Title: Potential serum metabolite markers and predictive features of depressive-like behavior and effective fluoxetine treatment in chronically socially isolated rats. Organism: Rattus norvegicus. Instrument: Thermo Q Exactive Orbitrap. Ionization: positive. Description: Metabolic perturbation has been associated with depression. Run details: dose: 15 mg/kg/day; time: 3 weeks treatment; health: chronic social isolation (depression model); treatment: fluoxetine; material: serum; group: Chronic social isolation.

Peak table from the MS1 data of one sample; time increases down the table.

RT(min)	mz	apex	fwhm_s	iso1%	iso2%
2.15	226.0577	3.6e4	23	-	-
2.15	63.0223	3.0e4	20	-	-
2.20	226.0892	1.4e6	17	-	-
2.20	689.3905	1.1e6	13	-	-
2.20	224.0946	1.1e6	10	-	-
2.20	224.0932	1.0e6	26	-	-
2.20	466.3151	1.0e6	13	27	-
2.20	430.2938	6.3e5	10	-	-
2.20	182.0622	4.8e5	23	-	-
2.20	224.0981	3.8e5	26	-	-
2.20	207.0670	3.2e5	20	-	-
2.20	447.1584	2.6e5	13	-	-
2.20	166.0489	2.2e5	13	-	-
2.20	227.0780	1.9e5	26	-	-
2.20	449.1550	1.6e5	13	-	-
2.20	177.0461	1.6e5	30	-	-
2.20	116.0615	1.4e5	26	-	-
2.20	430.1247	1.3e5	10	-	-
2.20	142.0229	1.1e5	30	-	-
2.20	207.0699	1.1e5	10	-	-
2.20	179.0255	9.0e4	23	-	-
2.20	129.0653	8.5e4	49	-	-
2.20	141.0694	6.6e4	23	-	-
2.20	83.0407	6.5e4	36	-	-
2.20	170.0960	6.4e4	82	-	-
2.20	142.0773	5.9e4	30	-	-
2.20	154.0726	5.5e4	20	-	-
2.20	458.2113	5.3e4	23	-	-
2.20	127.0078	4.8e4	23	-	-
2.20	164.0372	4.7e4	20	-	-
2.20	137.0143	4.4e4	26	-	-
2.20	127.0069	4.1e4	23	-	-
2.20	125.0207	3.4e4	26	-	-
2.20	75.0219	3.3e4	23	-	-
2.20	92.0366	3.0e4	40	-	-
2.26	225.0809	5.6e5	30	-	-
2.26	116.1067	8.9e4	92	-	-
2.26	185.0917	5.5e4	10	-	-
2.31	141.1019	2.5e5	13	-	-
2.31	83.0644	1.4e5	33	-	-
